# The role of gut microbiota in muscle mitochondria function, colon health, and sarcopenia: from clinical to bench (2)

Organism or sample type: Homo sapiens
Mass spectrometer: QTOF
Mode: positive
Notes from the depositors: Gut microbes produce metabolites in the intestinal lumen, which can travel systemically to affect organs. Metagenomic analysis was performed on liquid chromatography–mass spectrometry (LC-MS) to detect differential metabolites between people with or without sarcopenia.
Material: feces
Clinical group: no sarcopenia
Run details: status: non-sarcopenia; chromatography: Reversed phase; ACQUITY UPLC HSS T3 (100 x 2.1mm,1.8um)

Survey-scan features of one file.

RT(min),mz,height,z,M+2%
3.94,239.127,1.4e3,-,-
3.94,237.110,1.2e3,-,-
3.94,317.152,1.2e3,-,-
3.94,281.136,1.2e3,-,-
3.94,183.101,1.1e3,-,-
3.94,331.115,1.7e3,-,-
3.95,325.175,4.9e3,1,-
3.95,347.158,3.0e3,1,-
3.97,581.186,2.1e3,1,-
4.04,181.123,1.2e3,-,-
4.06,383.110,2.5e3,1,-
4.06,378.155,1.5e3,1,-
4.08,146.060,5.4e3,-,-
4.08,130.065,2.4e3,-,-
4.08,206.081,1.4e3,-,-
4.09,244.028,1.2e3,-,-
4.12,243.090,2.0e3,-,-
4.14,337.175,2.0e3,1,-
4.14,359.157,1.9e3,1,-
4.14,182.081,1.8e3,-,-
4.14,164.070,1.1e3,-,-
4.15,303.086,4.4e3,1,-
4.16,611.197,3.5e4,1,3
4.16,633.178,8.1e3,1,5
4.16,449.144,5.1e3,1,-
4.16,649.150,2.5e3,1,-
4.20,503.188,1.1e3,-,-
4.21,465.320,3.4e3,1,-
4.21,253.179,2.3e3,-,-
4.24,433.331,2.2e3,1,-
4.25,101.950,1.7e3,-,-
4.29,218.212,1.6e4,1,-
4.30,637.322,3.7e3,1,-
4.32,528.298,4.8e3,1,7
4.34,277.107,1.8e3,-,-
4.34,317.099,1.2e3,-,-
4.34,492.368,1.4e3,1,-
4.34,474.357,1.2e3,1,-
4.35,163.133,1.2e4,1,-
4.36,185.115,7.1e4,1,1
4.36,107.070,4.6e3,-,-
4.37,261.101,3.1e3,1,-
4.37,353.207,1.6e3,1,-
4.38,89.060,4.1e3,-,-
4.40,448.342,1.1e4,-,-
4.40,262.238,3.9e3,1,-
4.42,271.060,2.9e3,1,-
4.43,281.005,6.0e3,1,8
4.44,182.081,2.9e3,-,-
4.44,361.173,2.7e3,1,-
4.44,164.070,1.7e3,-,-
4.44,339.191,1.5e3,-,-
4.46,492.368,2.4e3,1,-
4.48,237.154,1.1e5,1,1
4.48,178.117,2.9e4,1,-
4.48,448.342,1.7e4,1,3
4.48,177.110,1.3e4,-,-
4.48,259.136,1.3e4,1,-
4.48,473.300,1.3e4,1,-
4.48,220.127,1.8e3,-,-
4.49,236.147,2.4e3,-,-
4.49,275.109,1.3e3,-,-
4.49,176.103,1.2e3,-,-
4.51,225.148,6.5e3,1,-
4.51,265.141,4.1e3,1,-
4.51,611.342,2.6e3,1,-
4.53,182.081,2.0e3,-,-
4.53,361.173,1.5e3,-,-
4.53,164.071,1.1e3,-,-
4.56,371.161,6.1e3,1,-
4.56,219.116,2.4e3,-,-
4.56,349.179,1.5e3,-,-
4.58,316.154,7.3e3,1,-
4.58,317.136,1.4e3,-,-
4.58,314.139,2.4e3,-,-
4.58,336.121,1.4e3,-,-
4.58,351.191,1.4e3,-,-
4.60,448.342,2.3e4,1,3
4.60,430.331,1.5e4,1,3
4.60,305.186,2.2e3,1,-
4.61,319.165,3.3e3,1,11
4.61,181.024,1.2e3,-,-
4.62,229.141,9.3e3,1,-
4.62,207.159,8.2e3,1,-
4.63,420.228,1.6e3,1,-
4.69,593.334,9.2e4,1,-
4.69,183.078,1.5e3,-,-
4.73,617.329,7.3e3,1,5
4.73,595.350,6.2e5,1,4
4.73,591.317,1.2e4,1,-
4.73,633.297,1.3e3,1,-
4.78,625.359,1.1e4,1,5
4.78,261.112,2.7e3,-,-
4.81,321.181,8.3e3,1,5
4.81,343.162,3.2e3,1,-
4.90,389.204,3.1e3,-,-
4.92,321.131,1.6e3,-,-
4.93,263.128,1.7e3,-,-
4.93,351.192,1.5e3,1,-
4.93,333.181,5.6e3,1,-
4.93,387.189,2.3e3,1,-
4.93,336.253,1.8e3,1,-
4.95,625.359,2.2e4,1,4
4.96,335.197,1.0e4,1,-
4.96,210.112,9.0e3,1,-
4.96,255.066,7.1e3,1,-
4.96,357.178,2.0e3,1,-
4.99,505.276,1.1e3,-,-
5.02,570.310,3.3e4,1,5
5.07,498.306,7.8e3,1,-
5.07,481.279,7.4e3,1,-
5.07,503.260,3.8e3,1,-
5.09,367.209,1.1e3,-,-
5.10,468.159,2.7e3,1,-
5.11,432.347,1.7e3,1,-
5.11,414.336,1.7e3,1,-
5.12,547.327,3.0e3,1,-
5.12,353.207,1.7e3,-,-
5.13,494.292,2.0e3,-,-
5.14,307.096,6.4e4,1,2
5.14,329.078,2.7e3,-,-
5.14,162.032,1.7e3,-,-
5.15,243.134,3.7e3,1,-
5.15,306.092,1.7e3,-,-
5.17,489.281,1.5e3,1,-
5.17,467.300,4.6e3,1,-
5.22,750.377,1.5e3,1,-
5.32,321.180,2.2e3,1,-
5.32,534.378,1.3e3,1,-
5.33,246.243,1.4e4,1,-
5.33,335.197,6.9e3,1,-
5.33,210.112,5.0e3,1,-
5.33,389.204,3.1e3,1,-
5.34,195.040,2.9e3,-,-
5.35,189.022,1.6e3,-,-
5.36,481.279,3.5e3,1,-
5.36,503.261,2.3e3,1,-
5.36,498.305,1.3e3,-,-
5.37,490.353,1.0e4,-,-
5.37,549.343,6.0e3,1,-
5.39,570.309,1.0e4,1,7
5.40,467.299,1.8e3,-,-
5.41,276.159,4.3e3,1,-
5.42,290.269,3.2e3,1,-
5.44,472.341,2.9e3,1,-
5.51,490.354,2.2e5,1,2
5.56,534.379,1.3e4,1,4
5.64,128.027,2.7e3,-,-
5.66,457.221,2.7e3,1,-
5.66,427.266,1.5e3,1,-
5.69,379.296,1.3e4,1,2
5.72,383.326,1.5e3,-,-
5.80,226.181,4.6e3,1,-
5.80,266.173,4.0e3,-,-
5.80,244.190,2.8e3,-,-
5.86,459.237,1.9e3,1,-
5.88,353.230,4.4e3,1,-
5.88,348.274,2.0e3,-,-
5.89,295.226,1.5e3,-,-
5.92,265.179,1.2e3,-,-
6.01,416.352,4.0e3,1,-
6.02,361.176,1.7e3,-,-
6.07,488.337,1.3e3,1,-
6.10,532.362,1.7e3,1,-
6.12,416.352,3.3e3,-,-
6.15,363.191,1.5e3,-,-
6.17,256.964,1.6e3,-,-
6.17,343.117,1.6e3,-,-
6.22,490.352,4.9e3,1,-
6.22,333.181,4.9e3,1,-
6.22,303.112,1.7e3,-,-
6.22,222.170,1.3e3,-,-
6.23,227.126,1.5e5,1,1
6.23,87.045,6.5e4,1,-
6.23,205.144,1.9e4,1,-
6.23,243.099,2.2e3,-,-
6.25,361.175,1.4e3,-,-
6.30,274.275,2.3e5,1,1
6.33,269.081,6.3e3,1,-
6.34,230.248,1.4e3,-,-
6.35,318.301,8.5e4,1,1
6.41,482.176,6.2e4,1,3
6.41,362.326,7.0e3,1,-
6.60,490.352,1.6e3,1,-
6.60,472.341,1.5e3,1,-
6.64,228.196,1.2e4,1,-
6.64,250.178,7.5e3,1,-
6.64,353.229,1.2e3,-,-
6.76,559.193,1.5e3,1,-
6.79,443.242,2.7e3,1,-
6.86,185.115,2.9e3,-,-
6.87,292.236,4.2e4,1,1
6.87,291.229,1.5e3,-,-
6.89,817.582,1.8e4,1,7
6.89,839.562,2.0e3,1,-
6.89,373.273,1.3e3,1,-
6.89,834.607,1.2e3,-,-
6.90,426.322,4.3e3,1,-
6.90,355.262,1.4e3,1,-
6.91,319.190,2.2e3,1,-
